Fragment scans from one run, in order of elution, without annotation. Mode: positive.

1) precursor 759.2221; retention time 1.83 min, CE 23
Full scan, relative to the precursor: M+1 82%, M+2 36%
167.0557 <194>
210.8642 <75>
221.0847 <146>
239.0955 <120>
281.0514 <203>
282.0529 <163>
299.0617 <1000>
300.0619 <607>
341.0197 <93>
355.0696 <343>
356.0702 <362>
359.0270 <352>
360.0286 <185>
415.0378 <320>
416.0383 <260>
429.0882 <266>
430.0898 <503>
484.0898 <79>
503.1071 <281>
504.1078 <546>
508.1605 <86>
545.9910 <78>

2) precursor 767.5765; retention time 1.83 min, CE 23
86.8777 <896>
167.9791 <832>
170.1715 <887>
183.9579 <1000>
448.5115 <988>

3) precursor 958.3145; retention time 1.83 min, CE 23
256.8207 <144>
372.7390 <283>
430.6978 <316>
432.6928 <421>
434.6908 <299>
488.6551 <251>
490.6508 <709>
492.6508 <368>
546.6128 <341>
548.6116 <831>
550.6080 <818>
604.5702 <180>
606.5704 <463>
608.5663 <590>
610.5659 <187>
664.5273 <749>
666.5249 <1000>
668.5224 <461>
724.4858 <179>
780.4446 <157>
782.4431 <368>
784.4391 <394>

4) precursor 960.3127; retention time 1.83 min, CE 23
134.1459 <174>
256.8203 <263>
384.2616 <172>
392.1070 <176>
432.6948 <447>
434.6903 <334>
436.6856 <183>
490.6502 <281>
548.6122 <665>
550.6099 <876>
552.6052 <311>
606.5677 <305>
608.5651 <626>
610.5654 <461>
664.5283 <253>
666.5259 <984>
668.5220 <1000>
724.4811 <211>
726.4785 <248>
728.4811 <270>
782.4457 <296>
784.4400 <577>

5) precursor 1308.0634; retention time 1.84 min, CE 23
664.5296 <44>
666.5228 <52>
778.4483 <163>
780.4445 <640>
780.5297 <45>
782.4418 <1000>
784.4379 <604>
786.4317 <134>
956.3203 <106>
958.3120 <130>
960.3100 <67>
1016.2695 <46>

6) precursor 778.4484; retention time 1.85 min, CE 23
128.0189 <50>
196.8653 <80>
254.8230 <302>
256.8211 <78>
302.0693 <48>
312.7834 <155>
314.7793 <87>
370.7402 <313>
372.7391 <181>
411.9952 <47>
426.6775 <84>
428.6989 <703>
428.7333 <51>
430.6960 <1000>
430.7292 <83>
486.6599 <411>
488.6551 <857>
544.6177 <394>
546.6138 <795>
602.5737 <97>
604.5718 <434>
662.5314 <140>

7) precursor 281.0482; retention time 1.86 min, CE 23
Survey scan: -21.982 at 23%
55.0018 <193>
55.0179 <688>
65.0538 <209>
77.0045 <209>
83.0493 <419>
83.9162 <203>
141.0061 <204>
281.0486 <1000>

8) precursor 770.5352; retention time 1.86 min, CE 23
94.8819 <930>
267.0282 <924>
463.3738 <1000>
573.6049 <889>

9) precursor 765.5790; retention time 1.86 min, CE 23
88.1123 <736>
89.9084 <798>
116.8545 <766>
161.1562 <896>
189.8867 <1000>
254.9867 <853>
331.1295 <919>
341.1747 <799>
503.0183 <800>

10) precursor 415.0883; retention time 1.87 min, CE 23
61.8890 <42>
89.0598 <77>
104.0027 <48>
104.0606 <45>
118.9613 <41>
119.0854 <44>
317.0406 <51>
339.1213 <46>
391.9116 <37>
400.3301 <44>
400.9151 <54>
415.0884 <1000>

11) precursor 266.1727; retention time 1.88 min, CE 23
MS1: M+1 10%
80.9480 <7>
89.0135 <6>
131.1310 <6>
142.8559 <6>
166.0769 <6>
266.1726 <1000>

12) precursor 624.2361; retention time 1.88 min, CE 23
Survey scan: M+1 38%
75.0173 <675>
184.0735 <1000>
203.8390 <638>
616.3217 <748>

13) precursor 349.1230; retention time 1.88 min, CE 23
62.9817 <96>
73.8890 <24>
158.9664 <41>
189.0498 <593>
214.1841 <27>
215.7612 <25>
233.0392 <110>
289.1021 <345>
292.9998 <78>
293.9239 <24>
307.0152 <90>
334.9547 <29>
349.1235 <1000>

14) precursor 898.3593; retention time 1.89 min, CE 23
118.9055 <458>
130.0467 <457>
254.8244 <584>
370.3371 <457>
430.6960 <804>
432.6961 <685>
488.6548 <553>
546.6152 <1000>
548.6121 <819>
664.5276 <881>

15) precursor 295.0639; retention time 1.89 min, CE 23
85.9482 <146>
145.0582 <162>
262.9712 <152>
295.0635 <1000>

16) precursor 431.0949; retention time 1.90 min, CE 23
76.9595 <20>
80.9479 <70>
82.9448 <36>
196.8651 <61>
198.8624 <36>
256.8210 <47>
274.0989 <111>
361.0255 <48>
387.0966 <31>
431.0944 <1000>

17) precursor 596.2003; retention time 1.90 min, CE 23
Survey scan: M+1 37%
129.1558 <10>
184.0734 <24>
211.2601 <11>
251.0890 <11>
327.3183 <10>
331.3249 <11>
345.8437 <14>
438.4214 <10>
596.2001 <1000>

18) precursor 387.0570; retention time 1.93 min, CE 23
65.9977 <46>
105.0699 <130>
170.1539 <51>
202.0654 <78>
355.0703 <49>
387.0572 <1000>

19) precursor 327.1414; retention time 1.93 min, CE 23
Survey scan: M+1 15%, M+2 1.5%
271.0788 <14>
327.1413 <1000>

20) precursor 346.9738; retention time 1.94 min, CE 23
262.9708 <25>
276.9864 <40>
291.0018 <440>
305.0176 <513>
309.0122 <54>
316.9628 <22>
323.0279 <35>
332.9564 <88>
346.9736 <1000>

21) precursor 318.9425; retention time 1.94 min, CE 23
275.0067 <167>
276.9862 <45>
287.0067 <43>
291.0016 <53>
305.0174 <1000>
318.9423 <454>

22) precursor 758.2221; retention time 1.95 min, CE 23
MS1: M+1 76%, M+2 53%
80.9478 <210>
149.0450 <160>
239.0949 <226>
240.1373 <147>
281.0513 <413>
299.0617 <1000>
300.0617 <330>
301.0596 <460>
355.0696 <211>
357.0689 <326>
361.0266 <288>
416.0341 <205>
417.0345 <369>
429.0900 <510>
430.0904 <202>
431.0870 <617>
487.2209 <132>
503.1079 <174>
504.1092 <205>
505.1057 <570>
524.1494 <159>
597.5012 <147>

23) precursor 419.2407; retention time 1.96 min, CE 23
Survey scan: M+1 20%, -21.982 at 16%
419.2402 <1000>

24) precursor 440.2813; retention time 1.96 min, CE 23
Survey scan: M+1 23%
311.1296 <1000>
425.9518 <132>
426.9493 <61>
440.2810 <126>

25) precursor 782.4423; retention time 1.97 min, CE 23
82.9450 <210>
196.8655 <112>
254.8248 <146>
256.8204 <403>
258.8183 <110>
312.7831 <119>
314.7801 <238>
316.7764 <122>
372.7382 <333>
374.7354 <284>
428.7011 <113>
430.6973 <978>
432.6937 <1000>
434.6908 <395>
488.6561 <483>
490.6516 <860>
546.6150 <311>
548.6121 <757>
550.6099 <444>
606.5692 <335>
608.5673 <465>
666.5239 <104>

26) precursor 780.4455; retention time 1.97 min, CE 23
82.9450 <91>
88.9979 <77>
254.8239 <194>
256.8213 <225>
312.7827 <147>
314.7794 <89>
316.7788 <95>
370.7417 <198>
372.7373 <314>
374.7343 <118>
428.7004 <308>
430.6968 <1000>
432.6934 <507>
486.6606 <89>
488.6556 <607>
490.6522 <426>
544.6165 <118>
546.6154 <533>
548.6096 <554>
604.5720 <229>
606.5688 <250>
705.4248 <73>

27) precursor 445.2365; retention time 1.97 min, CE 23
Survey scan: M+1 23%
60.0229 <8>
80.9482 <8>
271.8160 <8>
274.9703 <9>
359.0289 <15>
445.2369 <1000>

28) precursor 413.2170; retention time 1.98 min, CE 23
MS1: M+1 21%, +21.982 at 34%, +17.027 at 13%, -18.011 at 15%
69.0567 <348>
131.1047 <310>
202.0656 <662>
330.7927 <429>
398.9170 <1000>

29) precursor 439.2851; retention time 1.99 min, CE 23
310.1332 <682>
311.1298 <250>
396.9195 <69>
406.9399 <69>
424.9507 <1000>
425.0413 <68>
425.9499 <176>
439.2848 <112>

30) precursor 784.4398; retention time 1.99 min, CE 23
89.8798 <125>
127.9926 <117>
256.8214 <343>
258.8187 <167>
314.7803 <248>
325.7909 <125>
372.7375 <296>
374.7339 <202>
393.3699 <161>
430.6964 <420>
432.6935 <1000>
434.6916 <370>
490.6522 <719>
509.3099 <126>
548.6122 <372>
550.6092 <674>
608.5680 <249>
639.0912 <137>

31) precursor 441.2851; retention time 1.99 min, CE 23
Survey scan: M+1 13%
66.0281 <68>
86.0408 <68>
87.1144 <68>
123.9538 <67>
149.0791 <67>
166.0329 <67>
311.1295 <614>
312.1332 <1000>
408.9423 <76>
426.9487 <381>
438.1057 <68>
441.2845 <149>

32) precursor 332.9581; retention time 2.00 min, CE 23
79.0634 <13>
218.8681 <14>
260.9898 <15>
275.0068 <43>
276.9860 <154>
291.0018 <302>
294.9964 <26>
303.0377 <19>
305.0176 <73>
309.0122 <38>
318.9421 <108>
332.9580 <1000>

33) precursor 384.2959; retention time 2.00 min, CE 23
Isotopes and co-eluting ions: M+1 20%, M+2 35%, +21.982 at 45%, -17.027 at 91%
70.0929 <547>
175.9521 <543>
193.0494 <515>
343.0800 <749>
344.0724 <1000>
359.0762 <780>
359.9829 <522>

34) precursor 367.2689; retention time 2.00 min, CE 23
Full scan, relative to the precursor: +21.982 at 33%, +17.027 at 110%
80.9480 <1000>
119.8375 <304>
160.0007 <302>
160.0424 <824>
232.0796 <243>
255.2740 <232>
308.7625 <579>
334.9564 <766>
339.0916 <299>

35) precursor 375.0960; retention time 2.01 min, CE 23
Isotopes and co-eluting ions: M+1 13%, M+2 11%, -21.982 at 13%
55.0621 <46>
64.9509 <42>
80.9478 <82>
186.8941 <42>
189.8789 <48>
198.8609 <53>
213.9782 <50>
213.9914 <47>
268.1797 <45>
276.9861 <233>
291.0019 <1000>
291.0223 <62>
295.0010 <51>
309.0122 <83>
332.9582 <142>

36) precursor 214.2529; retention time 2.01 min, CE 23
124.9136 <15>
168.0207 <16>
183.0141 <53>
184.0139 <52>
185.0113 <22>
187.0086 <20>
188.0079 <20>
197.0292 <21>
201.0246 <267>
202.0242 <355>
203.0206 <131>
203.0826 <76>
214.2530 <1000>

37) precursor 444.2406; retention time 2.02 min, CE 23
59.9040 <29>
63.9208 <31>
127.0510 <41>
137.0460 <41>
234.1628 <30>
384.9532 <33>
444.2400 <1000>

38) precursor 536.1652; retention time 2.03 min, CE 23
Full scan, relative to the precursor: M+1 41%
70.0587 <271>
80.9479 <605>
132.8675 <295>
164.8696 <263>
208.2314 <253>
281.0512 <343>
299.0620 <1000>
336.3542 <244>
359.0284 <288>
477.7016 <303>
503.1055 <449>
532.1049 <323>

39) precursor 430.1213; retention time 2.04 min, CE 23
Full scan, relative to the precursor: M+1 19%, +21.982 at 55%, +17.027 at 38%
80.9477 <30>
87.0158 <14>
134.8814 <13>
280.7303 <14>
360.0293 <37>
386.0954 <85>
430.1214 <1000>

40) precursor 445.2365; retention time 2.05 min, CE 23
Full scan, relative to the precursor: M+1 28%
80.9478 <1000>
202.0656 <857>
203.0708 <572>
294.8176 <544>

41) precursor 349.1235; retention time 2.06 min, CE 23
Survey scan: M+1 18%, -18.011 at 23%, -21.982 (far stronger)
62.9817 <55>
189.0498 <472>
189.1437 <34>
231.0599 <54>
233.0395 <105>
247.9451 <29>
289.1018 <348>
292.9995 <117>
307.0158 <132>
349.1230 <1000>

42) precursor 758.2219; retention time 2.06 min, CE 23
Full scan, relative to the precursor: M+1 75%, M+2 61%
80.9479 <856>
82.9452 <466>
123.9130 <458>
192.9096 <431>
194.0137 <413>
281.0517 <787>
299.0630 <1000>
300.0616 <861>
301.0594 <446>
321.6581 <396>
356.0720 <463>
431.0881 <522>
651.2656 <519>
673.4930 <468>
756.2521 <419>

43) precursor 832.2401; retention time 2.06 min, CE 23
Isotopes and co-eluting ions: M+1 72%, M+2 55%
87.1065 <75>
92.1067 <86>
202.0657 <134>
220.9910 <70>
221.0846 <159>
239.0953 <169>
281.0502 <103>
284.1541 <81>
299.0625 <274>
355.0698 <1000>
380.2935 <78>
409.1987 <80>
415.0343 <82>
429.0876 <134>

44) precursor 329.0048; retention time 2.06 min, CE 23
50.9625 <1000>
88.0161 <916>
114.1204 <835>
128.8295 <965>

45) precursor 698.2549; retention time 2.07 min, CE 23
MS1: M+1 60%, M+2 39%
117.0520 <397>
221.0844 <670>
234.2304 <445>
239.0955 <1000>
258.8430 <431>
262.8659 <493>
295.1035 <654>
369.1228 <796>

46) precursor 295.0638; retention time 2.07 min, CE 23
80.9479 <634>
179.8017 <518>
184.1439 <592>
295.0658 <1000>

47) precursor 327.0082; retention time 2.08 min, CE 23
271.0789 <1000>

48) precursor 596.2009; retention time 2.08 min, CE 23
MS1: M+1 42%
172.9557 <19>
427.6674 <24>
481.0064 <22>
578.1702 <21>
596.2000 <1000>

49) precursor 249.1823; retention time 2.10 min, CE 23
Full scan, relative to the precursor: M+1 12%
80.9479 <16>
94.9230 <9>
102.1077 <10>
184.9492 <10>
231.1750 <13>
249.1825 <1000>

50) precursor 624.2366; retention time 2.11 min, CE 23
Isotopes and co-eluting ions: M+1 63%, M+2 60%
78.9829 <754>
80.9479 <772>
89.0598 <588>
184.0739 <702>
190.7699 <580>
238.1954 <670>
288.8298 <571>
295.1033 <1000>

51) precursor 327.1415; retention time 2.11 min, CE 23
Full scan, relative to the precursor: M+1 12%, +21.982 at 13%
271.0787 <19>
327.1413 <1000>

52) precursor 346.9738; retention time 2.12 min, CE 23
276.9856 <61>
291.0017 <856>
305.0175 <795>
309.0125 <108>
323.0269 <46>
332.9582 <92>
346.9736 <1000>

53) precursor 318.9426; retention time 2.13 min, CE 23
275.0072 <159>
276.9866 <50>
287.0067 <57>
305.0176 <1000>
318.9423 <380>

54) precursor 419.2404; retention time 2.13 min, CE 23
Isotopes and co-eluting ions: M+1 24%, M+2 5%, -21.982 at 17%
419.2401 <1000>

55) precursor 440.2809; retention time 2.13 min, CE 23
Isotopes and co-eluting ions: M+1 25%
311.1296 <1000>
425.9498 <142>
440.2813 <162>

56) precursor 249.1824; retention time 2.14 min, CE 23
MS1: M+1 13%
80.9479 <1000>
84.1094 <591>
98.9841 <791>
111.0659 <610>
198.7826 <639>
249.1822 <988>

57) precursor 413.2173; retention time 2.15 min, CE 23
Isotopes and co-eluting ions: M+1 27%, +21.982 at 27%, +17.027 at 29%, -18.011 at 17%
58.9866 <567>
87.0418 <583>
126.1703 <632>
131.0362 <630>
158.9739 <552>
202.0658 <1000>
227.1256 <559>
243.1226 <831>
282.9055 <907>
290.0247 <595>
310.2285 <585>
345.8839 <559>

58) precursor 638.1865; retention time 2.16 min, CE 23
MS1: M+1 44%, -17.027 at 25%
79.1108 <176>
80.9478 <348>
85.0230 <177>
90.9051 <152>
172.0837 <175>
222.8186 <178>
314.9283 <160>
340.2905 <163>
351.7215 <168>
360.7257 <189>
492.3465 <193>
621.1614 <1000>

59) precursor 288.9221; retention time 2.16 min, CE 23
90.9766 <876>
98.1198 <243>
117.0674 <278>
196.0222 <317>
220.9346 <1000>
222.0603 <287>
271.9870 <269>
275.0058 <597>

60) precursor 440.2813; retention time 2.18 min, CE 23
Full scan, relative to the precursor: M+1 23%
64.9759 <165>
80.9478 <256>
112.0171 <169>
144.0742 <177>
177.8703 <168>
311.1297 <999>
312.1330 <1000>
318.7479 <150>
360.8264 <164>
391.8651 <152>
426.9501 <385>

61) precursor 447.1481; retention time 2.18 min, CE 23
55.9955 <606>
65.9993 <707>
80.9480 <1000>
273.7105 <630>
368.0247 <688>
404.8219 <660>

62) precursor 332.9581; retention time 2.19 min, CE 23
80.9479 <39>
82.9450 <30>
104.1330 <26>
131.8590 <28>
151.0894 <26>
229.0597 <33>
275.0063 <57>
276.9860 <147>
291.0020 <250>
303.0381 <37>
305.0185 <171>
305.0370 <39>
318.9418 <46>
332.9579 <1000>

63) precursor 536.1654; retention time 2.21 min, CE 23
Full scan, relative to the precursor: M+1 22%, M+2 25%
80.9479 <367>
121.8805 <212>
137.9038 <212>
153.1391 <232>
184.0737 <268>
202.0658 <402>
270.1236 <237>
281.0512 <308>
299.0611 <1000>
313.3128 <309>
415.0345 <345>
441.6734 <223>
503.1070 <277>

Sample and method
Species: Homo sapiens
Acquired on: Thermo Orbitrap Exploris 240
Study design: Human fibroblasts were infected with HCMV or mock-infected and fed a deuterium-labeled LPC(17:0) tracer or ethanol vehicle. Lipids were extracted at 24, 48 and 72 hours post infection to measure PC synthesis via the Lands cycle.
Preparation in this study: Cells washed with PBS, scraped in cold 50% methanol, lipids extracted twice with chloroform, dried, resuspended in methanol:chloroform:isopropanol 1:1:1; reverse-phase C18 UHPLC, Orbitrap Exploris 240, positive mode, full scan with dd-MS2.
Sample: strain: HFF-hTERT fibroblasts; treatment: mock infection; material: cultured fibroblast cells; time: 48 hours post infection
Title: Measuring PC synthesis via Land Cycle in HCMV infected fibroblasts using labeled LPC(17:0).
